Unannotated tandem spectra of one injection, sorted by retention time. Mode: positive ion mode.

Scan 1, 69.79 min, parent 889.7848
(531.633, 12)
(532.623, 14)
(547.698, 14)
(549.624, 19)
(550.647, 16)
(573.688, 53)
(575.653, 39)
(577.748, 26)
(589.926, 19)
(590.760, 13)
(591.811, 12)
(605.820, 11)
(609.681, 20)
(611.741, 13)
(616.671, 16)
(633.801, 18)
(758.839, 29)
(829.846, 50)
(855.012, 18)
(871.004, 22)
(872.097, 44)
(872.974, 100)

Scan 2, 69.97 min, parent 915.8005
(523.475, 8)
(535.644, 9)
(573.678, 12)
(575.679, 24)
(577.003, 10)
(577.782, 9)
(585.619, 10)
(589.794, 10)
(599.669, 29)
(601.727, 19)
(611.685, 16)
(615.655, 9)
(633.635, 29)
(645.710, 10)
(647.598, 25)
(659.658, 15)
(673.712, 10)
(784.709, 17)
(855.820, 100)
(897.109, 26)
(897.929, 47)
(898.897, 39)

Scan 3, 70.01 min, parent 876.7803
(573.655, 2)
(574.581, 3)
(575.636, 11)
(576.654, 17)
(577.641, 26)
(578.616, 25)
(579.652, 23)
(580.662, 10)
(581.728, 5)
(595.605, 5)
(597.572, 11)
(599.740, 5)
(600.650, 6)
(601.656, 17)
(602.661, 27)
(603.657, 19)
(604.615, 5)
(605.730, 4)
(621.585, 10)
(841.958, 11)
(859.020, 6)
(859.909, 100)

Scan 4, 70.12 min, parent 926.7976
(577.657, 11)
(578.645, 24)
(579.639, 37)
(580.648, 39)
(581.635, 14)
(599.583, 8)
(601.614, 8)
(602.625, 11)
(603.632, 9)
(625.677, 9)
(626.661, 21)
(627.668, 19)
(628.670, 14)
(629.675, 12)
(645.649, 5)
(651.679, 4)
(652.679, 8)
(653.684, 5)
(671.580, 8)
(891.938, 6)
(908.887, 43)
(909.909, 100)

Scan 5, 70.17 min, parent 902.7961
(91.054, 2)
(95.085, 7)
(97.100, 3)
(109.101, 5)
(119.085, 3)
(134.110, 2)
(184.073, 8)
(239.236, 8)
(240.087, 2)
(351.229, 33)
(352.233, 8)
(438.003, 2)
(551.503, 47)
(552.507, 23)
(573.485, 33)
(574.488, 20)
(617.461, 2)
(623.503, 39)
(624.506, 26)
(645.485, 100)
(646.488, 64)
(708.221, 2)

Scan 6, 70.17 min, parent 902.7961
(351.266, 12)
(551.577, 10)
(573.595, 31)
(574.596, 15)
(578.653, 6)
(601.677, 11)
(602.638, 18)
(603.641, 20)
(604.670, 13)
(605.643, 16)
(606.662, 6)
(621.556, 6)
(623.727, 10)
(627.637, 8)
(628.682, 9)
(629.642, 9)
(645.634, 75)
(646.627, 47)
(647.614, 9)
(867.996, 9)
(885.205, 12)
(885.936, 100)

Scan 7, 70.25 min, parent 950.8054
(293.224, 2)
(311.254, 4)
(312.258, 3)
(601.734, 7)
(602.678, 4)
(603.688, 49)
(604.634, 100)
(605.615, 44)
(627.634, 3)
(628.624, 4)
(629.702, 2)
(647.674, 2)
(648.603, 5)
(649.614, 7)
(650.610, 15)
(651.593, 13)
(652.637, 3)
(653.667, 7)
(676.630, 3)
(915.863, 3)
(932.883, 28)
(933.893, 45)

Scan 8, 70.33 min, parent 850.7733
(548.788, 1)
(549.656, 30)
(550.653, 87)
(551.631, 89)
(575.673, 19)
(576.672, 72)
(577.681, 100)
(578.689, 72)
(579.666, 75)
(603.664, 3)
(604.711, 15)
(605.772, 19)
(816.046, 2)
(832.936, 3)
(833.927, 35)

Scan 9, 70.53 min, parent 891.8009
(313.353, 6)
(535.645, 6)
(549.653, 10)
(550.607, 6)
(551.686, 6)
(553.806, 7)
(570.660, 7)
(575.706, 27)
(576.722, 8)
(577.737, 10)
(591.742, 8)
(592.725, 14)
(605.779, 7)
(609.752, 6)
(617.811, 8)
(618.781, 13)
(620.798, 9)
(760.809, 100)
(831.725, 16)
(857.186, 7)
(873.965, 16)
(874.914, 19)

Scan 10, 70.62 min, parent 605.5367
(135.032, 13)
(149.088, 9)
(151.143, 9)
(247.244, 27)
(248.258, 24)
(263.277, 9)
(264.266, 11)
(265.244, 98)
(266.240, 100)
(267.256, 22)
(319.285, 12)
(320.341, 17)
(321.310, 22)
(322.307, 25)
(323.343, 8)
(339.331, 12)
(340.318, 16)
(341.321, 8)
(529.610, 8)
(530.615, 35)
(531.620, 11)
(548.607, 15)

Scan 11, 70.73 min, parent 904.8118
(573.715, 4)
(579.645, 5)
(580.687, 4)
(599.628, 5)
(601.649, 11)
(602.677, 21)
(603.680, 48)
(604.670, 64)
(605.668, 59)
(606.681, 31)
(607.701, 19)
(621.631, 4)
(623.634, 25)
(625.646, 16)
(630.656, 6)
(631.797, 6)
(647.625, 10)
(648.711, 9)
(649.642, 5)
(869.933, 12)
(887.018, 9)
(887.938, 100)

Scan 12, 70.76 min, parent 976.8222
(313.274, 4)
(321.362, 3)
(339.303, 5)
(341.301, 4)
(601.617, 5)
(603.644, 39)
(625.606, 4)
(627.650, 18)
(628.654, 3)
(629.652, 25)
(631.686, 4)
(651.623, 3)
(653.680, 11)
(654.696, 2)
(655.670, 15)
(657.681, 2)
(675.654, 18)
(677.645, 17)
(679.659, 7)
(703.670, 17)
(941.926, 7)
(959.915, 100)

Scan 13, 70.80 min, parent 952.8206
(313.291, 4)
(601.680, 5)
(603.712, 50)
(604.692, 100)
(605.674, 59)
(606.674, 38)
(607.680, 15)
(627.658, 6)
(628.687, 8)
(629.716, 12)
(630.720, 20)
(631.692, 11)
(649.689, 6)
(650.673, 16)
(651.672, 13)
(652.686, 19)
(653.695, 17)
(655.722, 8)
(916.989, 4)
(917.964, 6)
(934.924, 53)
(935.924, 79)

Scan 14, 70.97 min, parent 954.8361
(576.779, 3)
(577.762, 6)
(578.769, 9)
(602.900, 3)
(603.823, 15)
(604.778, 29)
(605.768, 11)
(606.789, 8)
(607.764, 12)
(608.762, 9)
(652.892, 4)
(653.869, 20)
(654.798, 46)
(655.751, 16)
(656.771, 6)
(679.806, 5)
(680.795, 15)
(681.784, 6)
(919.004, 7)
(920.019, 4)
(937.028, 100)
(937.862, 56)

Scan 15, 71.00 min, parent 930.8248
(351.259, 22)
(578.636, 6)
(579.669, 24)
(580.640, 17)
(599.621, 6)
(601.631, 77)
(602.634, 34)
(623.623, 7)
(629.695, 9)
(630.749, 7)
(645.624, 93)
(646.628, 49)
(649.708, 5)
(651.737, 6)
(655.699, 7)
(656.694, 9)
(657.687, 5)
(673.640, 100)
(674.657, 54)
(675.653, 8)
(912.902, 26)
(913.926, 49)

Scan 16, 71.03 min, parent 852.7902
(549.783, 2)
(550.840, 6)
(551.823, 22)
(552.758, 46)
(553.687, 28)
(578.011, 48)
(578.814, 100)
(579.624, 64)
(580.606, 4)
(581.632, 2)
(606.743, 2)
(607.734, 2)
(834.936, 4)
(835.952, 6)

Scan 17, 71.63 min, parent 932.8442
(580.737, 9)
(581.727, 14)
(582.695, 16)
(601.714, 17)
(607.729, 12)
(608.739, 13)
(627.726, 20)
(628.704, 8)
(629.750, 19)
(630.747, 24)
(631.747, 27)
(632.728, 11)
(633.800, 7)
(649.697, 50)
(651.723, 19)
(657.773, 11)
(658.794, 16)
(659.780, 10)
(677.729, 32)
(898.054, 9)
(915.148, 23)
(916.047, 100)

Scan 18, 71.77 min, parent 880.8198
(552.746, 1)
(577.847, 40)
(578.783, 98)
(579.716, 91)
(580.703, 69)
(581.677, 44)
(605.772, 32)
(606.736, 100)
(607.678, 71)
(862.983, 6)
(863.967, 10)

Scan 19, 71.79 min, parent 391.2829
(71.050, 9)
(113.073, 23)
(148.939, 100)
(166.954, 25)
(260.015, 1)
(261.216, 10)
(279.168, 80)
(331.281, 1)
(373.395, 7)

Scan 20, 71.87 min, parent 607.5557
(135.073, 13)
(137.091, 10)
(149.114, 11)
(150.113, 5)
(151.107, 11)
(163.120, 5)
(165.145, 9)
(247.291, 26)
(248.277, 26)
(249.285, 12)
(250.291, 8)
(265.277, 100)
(266.288, 100)
(267.303, 53)
(268.292, 34)
(321.350, 14)
(322.353, 18)
(323.379, 5)
(341.392, 15)
(342.400, 18)
(532.645, 22)
(533.655, 5)

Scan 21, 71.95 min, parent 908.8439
(578.759, 2)
(579.756, 2)
(580.698, 3)
(581.748, 2)
(603.713, 4)
(604.706, 14)
(605.702, 51)
(606.716, 76)
(607.701, 100)
(608.720, 91)
(609.721, 54)
(610.741, 4)
(611.731, 2)
(625.678, 20)
(626.778, 2)
(627.686, 24)
(633.680, 3)
(634.780, 3)
(635.762, 3)
(848.664, 3)
(890.691, 2)
(892.073, 25)

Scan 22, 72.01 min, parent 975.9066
(247.160, 18)
(342.420, 22)
(413.188, 19)
(439.691, 17)
(505.265, 18)
(577.720, 62)
(605.658, 18)
(606.797, 34)
(629.735, 24)
(647.524, 33)
(669.582, 21)
(670.913, 22)
(687.505, 16)
(691.704, 35)
(719.652, 39)
(757.612, 19)
(840.420, 20)
(860.842, 17)
(931.251, 16)
(940.694, 27)
(958.017, 70)
(958.948, 100)

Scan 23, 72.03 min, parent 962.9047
(589.753, 19)
(597.562, 33)
(598.753, 16)
(603.696, 29)
(605.667, 24)
(617.775, 20)
(623.636, 15)
(624.730, 16)
(625.739, 27)
(641.770, 28)
(653.714, 15)
(655.669, 17)
(677.782, 25)
(679.838, 88)
(680.766, 43)
(681.711, 31)
(682.873, 18)
(705.835, 47)
(706.862, 24)
(707.930, 23)
(945.079, 56)
(945.988, 100)

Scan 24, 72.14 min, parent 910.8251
(597.676, 4)
(598.700, 1)
(599.816, 2)
(601.778, 1)
(603.759, 10)
(604.784, 5)
(605.782, 4)
(606.763, 3)
(607.855, 3)
(608.773, 1)
(625.737, 100)
(626.724, 40)
(627.733, 43)
(628.738, 17)
(629.735, 23)
(630.753, 8)
(653.727, 8)
(654.752, 3)

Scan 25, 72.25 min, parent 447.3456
(83.030, 2)
(85.051, 29)
(99.019, 19)
(141.075, 83)
(148.933, 9)
(167.034, 3)
(289.123, 100)
(307.211, 34)
(429.458, 4)
(430.830, 2)

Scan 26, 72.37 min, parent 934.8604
(578.665, 22)
(579.594, 18)
(605.677, 17)
(606.672, 33)
(607.682, 39)
(609.717, 12)
(610.648, 14)
(611.788, 8)
(629.686, 38)
(631.714, 12)
(632.724, 41)
(633.699, 45)
(634.716, 46)
(635.700, 43)
(649.675, 19)
(650.606, 12)
(651.648, 100)
(653.652, 14)
(660.732, 21)
(661.733, 28)
(916.811, 7)
(918.037, 33)

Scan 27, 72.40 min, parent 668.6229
(162.073, 1)
(203.246, 1)
(243.253, 3)
(244.277, 2)
(286.302, 3)
(287.336, 2)
(369.418, 44)
(370.370, 100)
(371.388, 91)
(460.498, 1)
(535.635, 1)
(551.847, 1)
(569.674, 2)
(582.558, 2)
(593.543, 1)
(610.441, 3)
(612.627, 1)
(625.303, 1)
(632.708, 2)
(633.870, 2)
(650.702, 16)
(651.704, 14)

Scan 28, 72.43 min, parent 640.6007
(244.178, 11)
(283.254, 20)
(292.244, 17)
(310.223, 22)
(311.363, 11)
(338.391, 12)
(339.349, 11)
(341.266, 16)
(354.432, 29)
(369.455, 71)
(380.365, 15)
(384.300, 12)
(533.692, 11)
(563.674, 11)
(580.507, 38)
(581.579, 12)
(582.618, 29)
(587.001, 15)
(597.499, 11)
(606.685, 14)
(622.797, 81)
(623.725, 100)

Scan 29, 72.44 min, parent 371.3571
(135.072, 31)
(147.039, 31)
(148.030, 38)
(149.171, 33)
(161.103, 36)
(162.096, 37)
(190.094, 38)
(203.144, 32)
(204.151, 35)
(216.159, 39)
(230.178, 33)
(234.218, 46)
(243.198, 37)
(244.187, 100)
(245.196, 46)
(258.209, 49)
(259.244, 54)
(260.251, 66)
(261.282, 36)
(275.263, 34)
(288.258, 57)
(289.308, 34)

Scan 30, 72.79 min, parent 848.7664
(547.632, 4)
(549.603, 72)
(550.756, 1)
(551.633, 26)
(575.645, 100)
(577.610, 65)
(603.625, 13)
(813.934, 2)
(831.874, 16)

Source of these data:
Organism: Papio anubis
Acquired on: LTQ Orbitrap Velos (Thermo Scientific)
Study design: Study of how moderate maternal nutrient restriction causing intrauterine growth restriction affects fetal baboon cardiac tissue. Lipidomics of fetal heart tissue was done, with fetuses from control-fed or 70% diet-restricted mothers.
This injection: material: fetal cardiac tissue
Project: MetaboLights MTBLS426 - GNPS Sexual dimorphism in the fetal cardiac response to maternal nutrient restriction.
